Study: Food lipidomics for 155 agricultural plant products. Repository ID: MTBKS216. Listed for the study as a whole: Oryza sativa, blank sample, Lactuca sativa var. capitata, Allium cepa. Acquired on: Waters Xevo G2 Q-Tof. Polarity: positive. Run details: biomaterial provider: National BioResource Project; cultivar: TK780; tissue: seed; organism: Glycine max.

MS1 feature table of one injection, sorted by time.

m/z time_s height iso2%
269.136 787 6.9e2 -
141.092 788 8.4e2 -
156.110 788 7.7e2 -
279.162 788 7.3e2 -
164.014 788 5.7e2 -
182.191 788 5.9e2 -
187.097 789 9.9e2 -
127.074 789 6.9e2 -
199.098 789 5.7e2 -
255.161 789 1.3e3 -
288.182 789 1.2e3 -
229.143 789 1.1e3 -
139.051 789 1.2e3 -
195.129 789 1.1e3 -
211.138 789 1.4e3 -
197.119 789 9.4e2 -
225.113 789 7.7e2 -
228.196 789 7.6e2 -
145.986 789 5.7e2 -
195.120 790 1.0e3 -
115.078 790 9.4e2 -
155.102 790 8.5e2 -
229.109 790 6.6e2 -
251.125 790 6.6e2 -
171.103 791 1.3e3 -
157.086 791 1.1e3 -
269.135 791 8.2e2 -
199.095 791 5.9e2 -
103.957 791 1.8e3 -
167.108 791 8.3e2 -
188.956 792 1.2e3 -
267.154 792 1.1e3 -
181.120 792 6.9e2 -
245.143 792 6.8e2 -
213.108 793 1.1e3 -
190.957 793 1.0e3 -
139.045 793 9.4e2 -
251.180 793 7.1e2 -
215.129 794 7.3e2 -
267.120 794 6.3e2 -
170.134 794 9.8e2 -
244.157 794 8.1e2 -
213.148 794 6.2e2 -
151.098 794 6.1e2 -
276.148 794 6.1e2 -
253.144 795 9.9e2 -
155.106 795 9.7e2 -
391.287 795 7.7e2 -
285.170 795 6.7e2 -
272.150 795 6.6e2 -
129.089 795 6.5e2 -
190.949 795 5.6e2 -
209.118 795 8.2e2 -
271.156 795 5.8e2 -
157.083 795 8.9e2 -
229.146 795 8.2e2 -
241.143 795 7.7e2 -
237.148 795 6.9e2 -
183.103 797 2.0e3 -
279.155 797 8.7e2 -
105.950 797 8.6e2 -
195.125 797 7.8e2 -
179.109 797 7.5e2 -
262.166 798 8.5e2 -
141.096 798 6.6e2 -
318.194 798 7.4e2 -
239.126 798 8.1e2 -
165.092 798 6.4e2 -
157.086 799 1.1e3 -
123.079 799 1.1e3 -
185.118 799 1.1e3 -
285.138 799 8.8e2 -
115.073 799 5.9e2 -
201.114 799 1.1e3 -
302.199 799 6.6e2 -
269.142 799 5.7e2 -
188.958 799 1.6e3 -
241.147 799 6.5e2 -
274.168 800 9.1e2 -
145.984 800 6.5e2 -
304.176 800 5.8e2 -
130.158 800 7.4e2 -
260.149 800 9.5e2 -
119.092 800 5.8e2 -
105.954 801 8.6e2 -
239.130 801 8.3e2 -
218.138 801 7.7e2 -
228.198 801 1.1e3 -
121.101 801 6.0e2 -
215.128 801 5.7e2 -
153.092 801 1.0e3 -
288.181 801 8.6e2 -
267.152 801 6.7e2 -
246.131 801 6.6e2 -
113.063 802 7.2e2 -
101.061 802 5.8e2 -
255.158 802 1.3e3 -
251.189 802 7.1e2 -
272.144 802 6.6e2 -
139.047 802 9.3e2 -
